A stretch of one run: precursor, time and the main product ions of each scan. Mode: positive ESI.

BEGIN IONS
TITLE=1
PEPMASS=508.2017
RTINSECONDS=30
103.0544 2
120.0814 86
121.0844 11
131.0492 3
149.0589 4
166.0863 100
167.0898 10
END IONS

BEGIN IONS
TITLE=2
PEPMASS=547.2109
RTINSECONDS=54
144.0832 4
146.0586 10
188.0713 100
189.0744 20
205.0987 38
206.0999 10
END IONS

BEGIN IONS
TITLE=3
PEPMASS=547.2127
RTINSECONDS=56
144.0788 5
146.0591 14
188.0713 100
189.0768 16
205.0967 31
END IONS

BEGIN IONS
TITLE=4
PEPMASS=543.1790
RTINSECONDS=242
146.0607 68
147.0444 4
162.0580 5
174.0549 21
192.0673 13
204.0665 4
208.0556 4
271.0619 6
363.1258 5
543.1837 100
END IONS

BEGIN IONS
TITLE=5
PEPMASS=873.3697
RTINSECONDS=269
146.0631 3
174.0573 3
190.0470 3
192.0672 3
207.0634 2
208.0628 3
271.0558 3
352.1018 2
396.1510 3
430.1639 6
430.6689 6
433.1760 25
434.1754 6
463.1837 100
464.1879 33
465.1897 4
END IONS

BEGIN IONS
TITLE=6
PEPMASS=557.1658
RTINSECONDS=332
109.0269 3
145.0280 17
149.0594 2
169.0508 21
177.0549 100
178.0576 10
303.0887 3
END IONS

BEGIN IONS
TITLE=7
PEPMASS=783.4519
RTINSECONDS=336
135.1196 5
141.0179 5
177.1595 6
184.0737 100
185.0798 9
189.1661 8
207.1762 7
291.2292 6
313.2504 6
331.2670 6
399.3308 6
421.3469 28
422.3457 10
439.3609 37
440.3510 9
457.3690 42
458.3656 7
END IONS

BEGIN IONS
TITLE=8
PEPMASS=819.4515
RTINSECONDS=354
361.0740 14
819.4499 100
END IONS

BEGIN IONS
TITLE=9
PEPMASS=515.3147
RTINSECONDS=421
86.0979 3
104.1077 30
146.9816 18
184.0736 7
313.2740 19
314.2839 2
415.2263 2
459.2490 100
460.2549 13
461.2488 2
478.3319 6
515.3158 2
END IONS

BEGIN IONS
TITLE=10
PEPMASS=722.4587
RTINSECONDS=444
184.0732 100
185.0770 5
186.0776 3
599.4933 3
603.5353 3
604.5304 4
621.4884 6
622.4939 3
719.4575 6
722.4664 15
END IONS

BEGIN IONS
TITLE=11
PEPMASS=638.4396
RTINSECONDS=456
133.0832 9
134.0875 5
177.1109 4
184.0736 100
247.2040 12
291.2306 4
292.2402 7
618.4347 7
638.4357 8
END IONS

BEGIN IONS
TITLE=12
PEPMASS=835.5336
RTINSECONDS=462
95.0856 3
109.1034 2
123.1184 3
137.1329 2
184.0739 41
185.0780 2
239.2380 6
263.2362 3
313.2724 5
337.2735 2
573.4893 40
574.4925 17
575.5037 100
576.5081 47
577.5120 9
832.5681 4
833.5717 2
END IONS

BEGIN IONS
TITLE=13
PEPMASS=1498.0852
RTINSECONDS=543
184.0736 77
185.0776 4
756.5567 3
778.5391 3
779.5335 2
782.5688 100
783.5728 44
784.5767 13
785.5772 2
786.5994 6
787.6033 2
END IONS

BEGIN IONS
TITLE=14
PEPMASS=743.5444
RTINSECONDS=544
121.0986 2
123.1168 3
151.1498 2
164.0090 3
184.0734 24
263.2367 7
265.2530 4
306.2792 3
308.2976 5
337.2745 3
339.2868 3
577.5129 2
599.5003 10
600.5050 3
601.5194 100
602.5229 35
603.5281 12
604.5312 2
END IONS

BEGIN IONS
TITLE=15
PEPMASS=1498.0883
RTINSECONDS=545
184.0735 88
185.0775 5
756.5535 3
778.5368 4
782.5696 100
783.5728 44
784.5772 11
785.5762 2
786.6013 7
787.6034 3
END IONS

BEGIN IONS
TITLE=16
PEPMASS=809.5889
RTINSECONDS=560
146.9821 100
184.0721 29
502.3307 11
600.5118 9
601.5073 14
603.5323 20
622.4933 25
623.4919 30
625.5183 30
626.5247 14
746.4785 12
747.4868 26
749.5084 47
750.5093 17
805.5518 17
806.5577 49
807.5583 13
809.5873 27
END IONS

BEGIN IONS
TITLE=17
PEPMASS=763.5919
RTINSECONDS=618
124.9998 2
184.0736 100
185.0768 25
186.0781 10
759.5723 2
760.5765 12
761.5799 3
END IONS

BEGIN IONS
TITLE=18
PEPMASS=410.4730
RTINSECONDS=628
124.9971 4
163.0122 4
174.9881 3
184.0746 7
189.0105 3
214.2575 4
410.4743 100
END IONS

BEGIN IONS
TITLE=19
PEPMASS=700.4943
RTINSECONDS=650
95.0866 5
99.0819 5
109.0997 5
123.1188 7
135.1179 6
155.0097 6
263.2345 11
265.2534 11
337.2743 7
339.2873 14
577.5081 7
599.5024 17
600.5066 10
601.5187 100
602.5231 33
603.5317 43
604.5385 10
605.5388 4
END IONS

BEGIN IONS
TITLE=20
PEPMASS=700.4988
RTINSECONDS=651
121.1027 5
135.1162 6
155.0092 7
245.2232 6
247.2419 6
263.2378 13
265.2516 10
337.2723 10
338.2751 6
339.2894 19
340.2988 7
577.5184 5
599.4991 23
600.5082 13
601.5175 100
602.5212 37
603.5359 40
604.5381 13
END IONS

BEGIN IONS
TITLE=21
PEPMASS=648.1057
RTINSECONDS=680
117.0841 4
175.1311 6
313.1976 6
351.7282 5
380.2466 5
380.7514 6
389.2440 6
409.2658 11
438.2944 10
447.2891 7
467.3093 8
467.8105 10
496.3272 5
505.3346 7
525.3519 6
563.3730 7
621.4129 8
648.1039 100
END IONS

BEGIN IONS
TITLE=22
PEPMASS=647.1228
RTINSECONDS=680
186.1268 52
313.1993 56
331.2077 37
342.2171 39
371.2486 44
389.2553 49
409.2588 58
409.7678 44
438.2893 64
447.2544 36
447.2921 84
467.3098 72
496.3286 51
496.8336 48
505.3266 63
554.3721 39
563.3747 100
621.4259 65
END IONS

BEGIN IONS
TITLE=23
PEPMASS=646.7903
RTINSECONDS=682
117.0914 100
175.1314 69
371.2410 69
380.2454 64
380.7571 45
389.2547 99
409.2643 81
438.2860 76
447.2989 96
448.2950 62
505.3371 88
525.8601 52
563.3779 100
564.3675 45
622.4262 46
END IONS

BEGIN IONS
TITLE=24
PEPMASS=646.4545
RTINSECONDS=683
115.0770 61
117.0875 57
313.2033 87
331.2106 69
371.2448 57
380.2470 62
389.2645 55
409.2705 93
438.2918 88
438.7938 54
447.2974 73
467.8096 83
496.3289 79
503.3153 78
505.3391 55
525.3455 55
563.3771 100
621.4268 47
END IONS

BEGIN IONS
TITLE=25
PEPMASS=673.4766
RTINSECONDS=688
83.0842 5
121.0998 6
137.1347 5
155.0132 7
200.2389 6
239.2359 8
245.2247 5
246.2293 4
263.2377 10
313.2756 12
573.4888 6
574.4778 5
575.5034 100
576.5056 40
577.5097 12
578.5148 4
END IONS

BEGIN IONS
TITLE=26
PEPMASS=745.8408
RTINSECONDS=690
117.0915 8
175.1349 7
184.0734 14
265.2519 6
308.2962 6
389.2511 6
468.2910 6
468.8075 6
497.3195 6
505.3342 9
601.5148 9
603.4720 7
603.5350 65
604.5373 18
605.5423 7
621.4215 10
743.4600 12
745.8403 100
END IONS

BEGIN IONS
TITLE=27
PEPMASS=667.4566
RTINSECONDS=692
117.0887 10
157.1173 5
298.2762 6
299.2804 7
316.2822 6
331.2088 6
371.2381 7
389.2502 9
438.2914 8
447.2958 12
467.3058 10
505.3330 13
525.3568 9
563.3735 6
621.4107 7
648.6132 10
649.6237 6
667.4528 100
END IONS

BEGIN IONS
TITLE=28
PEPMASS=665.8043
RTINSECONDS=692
87.0455 42
99.0803 40
117.0915 41
175.1328 82
233.1733 46
298.2690 68
389.2516 36
409.2675 59
438.7890 39
447.2963 62
467.3148 57
467.8156 32
496.3286 32
505.3376 50
648.6334 100
649.6284 37
END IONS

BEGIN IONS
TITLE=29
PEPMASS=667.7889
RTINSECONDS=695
99.0809 4
117.0913 4
175.1325 4
351.2262 5
380.2416 4
389.2534 7
409.2632 5
438.2876 6
438.7903 4
447.2943 7
467.3118 6
467.8071 6
496.8295 4
505.3344 4
525.3587 4
563.3705 5
575.4911 4
667.7887 100
END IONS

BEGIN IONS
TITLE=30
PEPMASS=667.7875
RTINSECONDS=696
117.0906 9
175.1324 4
331.2122 4
351.2267 5
389.2459 5
409.2637 6
409.7722 3
429.7847 3
438.2857 7
447.2957 7
467.3116 6
496.3335 3
496.8300 4
505.3341 7
563.3738 5
575.5032 3
621.4162 7
667.7878 100
END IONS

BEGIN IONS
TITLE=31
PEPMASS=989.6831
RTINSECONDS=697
157.1218 6
175.1331 6
263.2391 5
307.2627 31
308.2589 5
309.2748 7
447.2979 5
505.3358 6
679.4650 5
737.5032 7
795.5337 7
985.6946 7
986.0425 10
986.3630 7
986.7158 14
987.2147 6
987.7370 9
989.6841 100
END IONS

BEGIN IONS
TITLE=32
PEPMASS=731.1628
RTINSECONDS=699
117.0915 6
133.0878 7
307.2666 6
337.1682 14
339.1652 7
388.7510 5
417.2725 5
417.7704 5
445.2884 6
463.2866 5
505.3247 9
533.3510 10
556.8687 6
564.3826 6
575.5038 6
589.5158 5
729.4833 13
731.1637 100
END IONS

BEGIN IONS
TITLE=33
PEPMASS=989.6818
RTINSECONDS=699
133.0854 7
263.2361 7
307.2634 48
308.2715 8
389.2504 9
447.2936 7
505.3345 8
621.4199 7
679.4642 7
737.5018 8
853.5791 7
985.6984 10
986.0332 18
986.3703 15
986.7138 12
987.0547 9
987.7238 11
989.6846 100
END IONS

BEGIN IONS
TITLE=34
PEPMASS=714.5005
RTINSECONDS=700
117.0925 2
120.9655 2
135.1155 2
239.2377 5
265.2526 9
308.2972 3
313.2764 3
339.2925 5
437.2043 2
453.2958 2
461.2048 3
496.3229 4
575.5034 3
577.5179 100
578.5236 22
599.4975 4
601.5085 6
603.5240 3
END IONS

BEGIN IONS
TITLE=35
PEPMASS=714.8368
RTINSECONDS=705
95.0863 4
99.0827 3
115.0746 3
121.1009 3
265.2520 7
282.2772 5
308.2891 5
339.2864 3
461.1950 4
575.4966 6
577.4299 6
577.5178 100
578.5230 35
597.4880 6
599.5117 3
601.5214 8
603.5281 4
672.4371 4
END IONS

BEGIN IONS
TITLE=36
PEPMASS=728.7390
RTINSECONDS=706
99.0810 3
115.0777 2
175.1328 2
195.0027 2
337.1661 3
685.4351 100
686.4369 49
687.4429 14
688.4470 2
725.8115 2
END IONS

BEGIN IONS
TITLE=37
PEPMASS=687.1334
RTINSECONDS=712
117.0894 4
175.1358 4
186.1230 4
389.2514 5
409.2680 8
438.2882 5
447.2921 7
448.2956 4
467.3026 4
467.8093 4
496.3253 6
505.3243 4
563.3755 5
575.5100 7
621.4171 5
679.4554 5
685.4427 20
687.1357 100
END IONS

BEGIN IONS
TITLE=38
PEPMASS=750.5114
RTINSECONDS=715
99.0821 7
133.0864 5
175.1327 7
186.1213 4
380.2415 5
389.2516 5
446.2929 4
447.2916 11
467.3087 5
475.3037 5
496.3253 4
496.8297 4
504.3255 6
505.3171 6
521.3269 4
562.3705 4
563.3712 5
750.5099 100
END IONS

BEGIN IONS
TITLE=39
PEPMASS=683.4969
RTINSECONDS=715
117.0907 54
157.1048 42
380.2453 50
389.2488 55
409.2689 84
438.2825 100
438.7845 63
447.2874 65
467.3062 87
467.8085 48
496.3326 60
505.3286 51
525.3468 60
554.3667 45
563.3723 64
621.4110 57
679.4621 75
680.4594 43
END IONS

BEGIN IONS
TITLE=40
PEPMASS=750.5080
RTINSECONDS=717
117.0921 5
149.0019 4
175.1351 5
252.1616 4
359.2256 5
380.2391 4
388.2453 4
417.7850 3
447.3003 5
505.3349 4
549.3317 4
591.3942 6
615.4971 5
621.4307 3
737.5057 4
750.5103 100
END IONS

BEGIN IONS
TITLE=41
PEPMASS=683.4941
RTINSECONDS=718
117.0926 16
175.1357 11
380.2491 19
389.2501 16
409.2680 20
409.7755 19
438.2906 24
438.7849 18
447.2905 24
467.3161 18
467.8097 12
496.3314 22
563.3817 14
615.4945 100
616.4999 35
621.4227 11
679.4657 17
680.4538 14
END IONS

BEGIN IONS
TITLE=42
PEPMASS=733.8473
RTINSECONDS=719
117.0927 62
157.1063 65
175.1351 77
337.2058 58
339.1624 56
361.2185 52
424.2606 87
447.2914 69
453.2948 64
467.3056 100
482.3093 85
511.3334 94
540.3581 82
541.8568 60
575.5101 51
583.4005 60
679.4512 59
END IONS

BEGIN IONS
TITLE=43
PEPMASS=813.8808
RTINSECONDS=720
115.0759 5
117.0918 8
133.0844 6
175.1237 4
184.0713 8
307.2615 7
389.2547 6
402.2604 4
467.3017 6
505.3400 6
512.3300 5
599.3792 4
621.4183 5
642.5176 4
795.5393 5
811.3121 5
812.1085 4
813.8798 100
END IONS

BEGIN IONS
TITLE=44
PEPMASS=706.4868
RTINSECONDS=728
117.0925 6
157.1027 4
233.1802 4
389.2564 5
409.2712 5
438.2849 5
447.2889 7
467.3090 8
467.8104 4
496.3354 8
505.3372 5
525.3461 5
554.3748 4
563.3752 7
621.4125 8
641.5126 17
642.5140 6
706.4827 100
END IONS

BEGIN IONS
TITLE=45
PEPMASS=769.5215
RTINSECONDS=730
87.0432 5
133.0846 7
157.1205 6
175.1330 5
184.0723 8
371.2392 6
409.2712 7
446.2855 6
447.2954 6
460.3081 6
504.3279 5
533.3492 6
591.3950 5
723.4936 6
753.4965 6
766.2528 7
766.5197 5
769.5191 100
END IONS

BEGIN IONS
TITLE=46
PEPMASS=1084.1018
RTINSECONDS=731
89.0609 5
95.0868 6
97.0988 6
133.0864 11
163.1462 5
177.1116 6
239.1499 8
245.2294 12
263.2379 24
264.2409 5
283.1757 5
307.2624 100
308.2672 20
309.2765 6
821.6099 7
865.6416 6
866.6449 5
1084.0968 61
END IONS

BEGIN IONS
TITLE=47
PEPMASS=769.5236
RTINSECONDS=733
99.0784 7
157.1037 7
164.0079 6
166.1267 6
175.1317 6
186.1268 5
405.2397 6
417.2648 11
446.2853 7
475.3010 10
562.3750 5
563.3657 7
591.3905 5
620.9241 5
637.4130 6
723.4827 5
766.5175 7
769.5212 100
END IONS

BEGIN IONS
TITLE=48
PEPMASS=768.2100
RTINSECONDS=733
157.1218 57
175.1323 52
184.0692 87
307.2640 54
388.2407 45
447.2864 50
504.3317 50
505.3392 52
533.3415 69
562.3651 50
621.4054 47
625.5098 46
737.5211 47
766.5062 100
END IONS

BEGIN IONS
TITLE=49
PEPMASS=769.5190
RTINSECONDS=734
115.0730 6
117.0924 8
164.0125 6
184.0718 12
195.0016 6
291.2181 7
380.2480 6
417.2696 7
438.2954 6
446.2839 6
447.2837 6
504.8255 9
505.3296 7
562.3676 7
621.3958 6
737.4862 7
766.7573 8
769.5158 100
END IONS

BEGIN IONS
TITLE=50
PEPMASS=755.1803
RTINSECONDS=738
184.0731 100
185.0770 5
755.1790 14
END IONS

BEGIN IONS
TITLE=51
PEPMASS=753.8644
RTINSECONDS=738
184.0725 100
185.0732 2
END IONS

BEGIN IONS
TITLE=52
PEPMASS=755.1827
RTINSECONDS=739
184.0735 100
185.0761 5
755.1824 13
END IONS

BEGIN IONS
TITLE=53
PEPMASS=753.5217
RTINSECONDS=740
184.0733 100
END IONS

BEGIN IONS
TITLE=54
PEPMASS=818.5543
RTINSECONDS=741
117.0923 5
133.0871 4
151.0832 5
186.1260 4
307.2601 5
380.2444 5
403.2466 5
433.2832 6
435.2556 4
447.2919 6
490.3042 4
490.8071 5
548.3492 5
606.3933 5
637.4255 6
795.5565 4
817.0341 5
818.5543 100
END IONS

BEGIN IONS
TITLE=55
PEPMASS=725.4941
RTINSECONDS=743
175.1338 9
233.1771 10
409.2605 9
438.2915 10
438.7827 11
467.3075 17
602.5204 11
603.5364 13
604.5359 13
621.4180 9
624.5126 16
625.5161 26
722.2254 34
722.4780 33
722.7321 11
722.9794 9
723.4907 22
725.4951 100
END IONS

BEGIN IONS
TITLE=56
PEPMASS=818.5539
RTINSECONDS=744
115.0758 4
186.1208 4
263.2360 3
409.2676 4
435.2639 4
447.2996 5
461.2880 4
467.2945 4
490.3176 4
497.3434 4
577.5201 4
635.4161 4
635.9245 3
664.4240 4
679.4514 4
795.5273 4
817.0362 5
818.5547 100
END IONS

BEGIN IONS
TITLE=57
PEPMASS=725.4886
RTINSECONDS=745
351.2218 9
409.2653 10
438.2903 6
447.2921 10
467.3145 6
467.8099 6
496.8412 6
525.3526 6
602.5220 7
603.5292 15
621.4174 7
624.5084 11
625.5146 14
685.4137 6
722.2244 7
722.4817 11
723.4973 10
725.4943 100
END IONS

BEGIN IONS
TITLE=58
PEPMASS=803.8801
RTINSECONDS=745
146.9819 79
157.1221 5
263.2410 6
307.2650 5
389.2478 6
465.2379 5
526.3453 6
563.3754 6
601.5208 29
602.5157 9
623.4975 59
624.4988 21
743.4618 5
747.4127 5
747.4930 72
748.4965 25
749.4962 6
803.8774 100
END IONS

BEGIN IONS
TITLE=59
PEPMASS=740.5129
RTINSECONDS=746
101.0955 4
120.9660 10
164.0081 23
233.1713 4
438.2908 5
577.5289 13
578.5143 7
579.5241 4
599.5001 21
600.5022 9
603.5275 5
665.4556 5
697.4824 16
736.7315 17
736.9883 29
737.2393 20
737.4907 11
740.5079 100
END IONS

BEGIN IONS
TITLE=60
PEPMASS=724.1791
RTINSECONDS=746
117.0904 42
120.9652 60
186.1197 36
409.2636 43
438.2852 75
447.2932 49
467.3098 59
583.3926 42
601.5192 74
602.5199 39
603.5298 55
623.4957 100
624.5071 60
625.5102 83
679.4621 45
721.4791 57
721.9758 40
722.4805 49
END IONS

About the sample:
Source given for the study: food metagenome
MS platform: maXis
Run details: food category: food_source_plant; material: Grain_mixtures_zoo_foods_soy_base; extract: ethanol-water (19:1); method: C18 reverse phase UHPLC, ESI positive, Bruker maXis impact HD; setting: solid material, frozen
Data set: GFOP - Food - Beverage - Data set 1
